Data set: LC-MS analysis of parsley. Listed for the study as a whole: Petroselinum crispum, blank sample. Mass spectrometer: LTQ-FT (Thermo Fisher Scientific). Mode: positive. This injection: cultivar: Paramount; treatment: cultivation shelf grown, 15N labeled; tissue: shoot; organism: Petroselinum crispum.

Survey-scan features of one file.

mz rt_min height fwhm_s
803.2409 45.84 4.2e4 12
411.1288 45.84 4.1e4 19
502.6419 45.84 3.8e4 18
771.4022 45.90 8.2e4 21
657.2607 45.95 7.1e4 20
1023.2997 45.98 4.2e4 13
541.2100 45.98 4.0e4 25
301.0705 46.00 1.0e5 6
883.2518 46.00 8.9e4 13
698.2842 46.00 4.4e4 25
697.2656 46.03 1.0e5 16
614.3481 46.03 4.5e4 10
552.9140 46.03 4.4e4 10
488.1765 46.03 3.8e4 20
307.1024 46.05 5.4e4 15
1065.3107 46.08 6.1e4 15
769.3865 46.08 3.5e4 19
595.1275 46.11 4.1e4 12
598.1742 46.11 4.0e4 18
1097.3370 46.11 3.6e4 13
614.3412 46.14 6.2e4 19
307.1024 46.17 5.3e4 10
699.3807 46.17 5.1e4 18
502.6456 46.17 3.7e4 7
789.8609 46.17 3.4e4 16
903.2208 46.25 5.3e4 14
589.1920 46.25 4.1e4 8
667.1512 46.30 5.3e4 13
697.1618 46.32 7.8e4 11
845.4394 46.35 8.6e4 16
502.6490 46.35 3.6e4 14
598.1724 46.38 4.3e4 10
614.3228 46.40 6.8e4 15
691.1113 46.40 6.3e4 25
502.6081 46.43 4.4e4 5
552.8724 46.46 7.5e4 18
614.3002 46.49 8.4e4 15
691.0903 46.49 7.6e4 20
502.6129 46.49 5.0e4 13
789.8099 46.54 4.1e4 17
614.3093 46.57 7.2e4 15
552.8809 46.57 6.1e4 20
502.6194 46.57 4.1e4 15
614.2877 46.63 6.8e4 7
552.8610 46.63 6.4e4 7
691.0708 46.63 5.7e4 7
502.6021 46.63 4.2e4 10
598.1852 46.68 5.4e4 13
374.2254 46.68 3.6e4 7
691.1014 46.71 6.4e4 19
523.3479 46.71 5.0e4 17
502.6217 46.71 4.6e4 8
789.8265 46.71 3.6e4 5
438.2336 46.74 1.2e5 15
614.2903 46.77 6.3e4 9
552.8661 46.77 6.2e4 14
535.1088 46.79 1.0e5 15
614.2994 46.79 6.6e4 6
639.2602 46.81 3.8e4 22
619.2602 46.83 1.1e5 10
857.4032 46.83 4.9e4 18
1245.3170 46.86 1.1e5 16
614.3160 46.86 6.7e4 10
552.8894 46.86 6.1e4 8
502.6275 46.86 4.0e4 8
271.0601 46.90 6.4e4 11
737.2299 46.90 5.4e4 14
614.3215 46.90 4.9e4 8
1301.3065 46.93 1.2e5 11
1215.3076 46.93 4.9e4 17
691.0861 46.95 5.0e4 19
609.3489 46.97 4.7e4 16
841.2415 46.97 4.2e4 13
476.2493 46.97 3.5e4 16
593.2807 47.05 1.3e5 12
479.1184 47.05 5.5e4 13
451.0873 47.07 7.0e4 16
614.3023 47.07 4.6e4 12
769.3858 47.10 5.0e4 18
614.2888 47.10 4.6e4 8
552.8613 47.10 4.0e4 8
691.0708 47.10 3.7e4 8
525.3636 47.20 6.7e4 13
377.1492 47.20 6.3e4 15
823.2659 47.22 7.2e4 12
614.3285 47.22 3.5e4 7
434.2021 47.25 5.1e4 18
931.4398 47.27 5.0e4 24
552.8800 47.30 4.7e4 10
399.1651 47.30 4.1e4 15
271.0601 47.32 1.3e5 13
997.2627 47.32 4.4e4 14
855.3875 47.37 4.7e4 17
691.0808 47.39 5.7e4 21
1083.2637 47.43 7.6e4 17
552.8980 47.43 4.3e4 14
697.2654 47.43 4.1e4 24
502.6372 47.43 3.6e4 11
728.3440 47.43 3.5e4 14
681.1673 47.46 7.1e4 12
